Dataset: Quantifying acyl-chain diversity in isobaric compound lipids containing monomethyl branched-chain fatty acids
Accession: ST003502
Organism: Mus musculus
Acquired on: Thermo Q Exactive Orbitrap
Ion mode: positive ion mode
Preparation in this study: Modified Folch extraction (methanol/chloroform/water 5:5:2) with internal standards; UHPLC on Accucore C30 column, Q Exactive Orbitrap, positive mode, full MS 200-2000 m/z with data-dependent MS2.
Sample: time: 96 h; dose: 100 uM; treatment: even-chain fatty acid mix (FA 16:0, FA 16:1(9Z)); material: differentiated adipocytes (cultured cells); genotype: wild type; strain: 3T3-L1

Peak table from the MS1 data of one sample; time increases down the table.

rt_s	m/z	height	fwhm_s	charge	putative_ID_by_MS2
1477	478.3883	8.5e6	13	1
1477	464.3727	4.5e6	12	-
1478	875.7084	7.7e6	5	1
1478	901.7243	6.2e6	6	1
1479	870.7531	9.0e7	6	1
1479	896.7688	6.6e7	7	1
1482	916.8312	4.0e7	5	1	C58H110NO6+
1482	851.7077	4.0e7	6	1
1482	874.7840	2.5e7	7	1
1482	902.8155	2.3e7	6	1	C57H108NO6+
1482	930.8471	2.1e7	5	1
1482	888.8004	1.3e7	6	1
1482	908.7683	6.1e6	8	1	TG 55:7, C58H98O6 [M+NH4]+
1483	846.7533	1.6e9	7	1	TG 50:3, C53H96O6 [M+NH4]+
1483	575.5024	3.0e7	7	1
1485	876.7990	2.1e7	14	1
1485	904.8308	1.9e7	14	1
1485	882.7548	5.5e6	7	1
1487	820.7381	3.0e9	9	1	TG 48:2, C51H94O6 [M+NH4]+
1487	890.8157	4.4e7	12	1
1487	547.4713	3.7e7	9	1	C35H63O4+
1487	825.6919	3.3e7	14	1
1488	549.4869	7.5e7	9	1	C35H65O4+
1489	818.7233	1.6e7	3	-
1489	535.4704	5.5e6	8	1	C34H63O4+
1489	794.7224	9.3e8	9	1
1489	521.4556	1.6e7	10	1	C33H61O4+
1491	858.7536	1.5e7	9	1	TG 51:4, C54H96O6 [M+NH4]+
1491	523.4719	1.4e7	8	1
1491	851.7866	6.5e6	11	-
1492	768.7066	1.2e8	8	1
1492	872.7686	8.1e7	14	1
1492	864.8000	1.9e7	12	1
1492	878.8145	1.1e7	15	1
1492	799.6770	1.0e7	11	1
1493	896.7692	7.7e6	10	-
1494	818.7233	2.7e7	3	1
1494	806.7219	2.4e7	3	1	C50H96NO6+
1494	832.7364	1.8e7	7	-
1494	792.7073	1.6e7	3	1
1494	870.7525	8.4e6	7	1
1494	780.7064	6.1e6	3	-	TG 45:1, C48H90O6 [M+NH4]+
1494	760.5857	5.9e6	4	-
1494	732.5512	5.3e6	4	-
1494	663.4527	5.0e6	4	1
1496	851.7085	1.6e7	9	-
1496	877.7258	4.7e6	11	1
1499	910.7844	1.0e7	8	1	TG 55:6, C58H100O6 [M+NH4]+
1500	391.2834	3.9e7	15	1
1500	884.7686	2.9e7	6	1
1500	478.3882	7.7e6	10	1
1501	782.7222	1.1e7	7	1	TG 45:0, C48H92O6 [M+NH4]+
1501	903.8199	5.1e6	14	-
1502	922.7845	1.6e7	8	1
1503	865.7235	2.0e7	7	1
1503	930.8472	1.7e7	7	1
1503	888.8003	1.1e7	7	1	C56H106NO6+
1503	944.8621	8.6e6	6	1
1504	860.7687	5.8e8	7	1	TG 51:3, C54H98O6 [M+NH4]+
1504	589.5180	5.2e6	7	1	C38H69O4+
1505	839.7080	4.4e7	5	1
1505	904.8310	4.1e7	8	1
1505	890.8156	2.3e7	8	1
1505	918.8466	2.1e7	8	1
1505	575.5023	1.2e7	8	1
1505	855.6822	4.4e6	6	1
1506	834.7536	1.7e9	8	1	TG 49:2, C52H96O6 [M+NH4]+
1506	563.5025	2.1e7	8	1	C36H67O4+
1506	896.7689	2.0e7	7	1	TG 54:6, C57H98O6 [M+NH4]+
1506	561.4869	1.4e7	8	1
1510	549.4869	3.0e7	9	1	C35H65O4+
1510	535.4712	2.7e7	8	1	C34H63O4+
1510	537.4871	2.1e7	8	1
1510	818.7225	1.2e7	3	1
1510	806.7235	8.4e6	3	1
1510	792.7077	7.4e6	3	1
1511	808.7382	1.7e9	8	1
1511	878.8153	3.4e7	10	1
1511	813.6923	2.1e7	9	1
1511	864.7993	2.1e7	11	1
1511	892.8304	1.9e7	11	1
1512	886.7838	1.6e7	16	1	TG 53:4, C56H100O6 [M+NH4]+
1512	509.4555	4.7e6	8	1	C32H61O4+
1513	782.7222	2.0e8	7	1	TG 45:0, C48H92O6 [M+NH4]+
1513	866.8094	5.8e6	10	1
1513	523.4715	5.3e6	8	1	C33H63O4+
1514	852.7985	8.5e6	8	1
1518	924.8001	1.9e7	7	1	TG 56:6, C59H102O6 [M+NH4]+
1518	478.3882	7.2e6	11	-
1518	279.1584	4.9e6	18	-
1521	898.7842	5.4e7	8	1
1521	818.7224	6.6e6	4	-
1523	879.7391	3.4e7	6	1
1523	796.7379	1.5e7	7	-	TG 46:0, C49H94O6 [M+NH4]+
1523	930.8472	1.3e7	5	1	C59H112NO6+
1523	958.8781	1.2e7	6	1
1523	916.8314	7.6e6	6	1
1523	874.7846	7.8e8	7	1
1523	944.8626	2.5e7	6	1
1523	902.8153	1.6e7	6	1
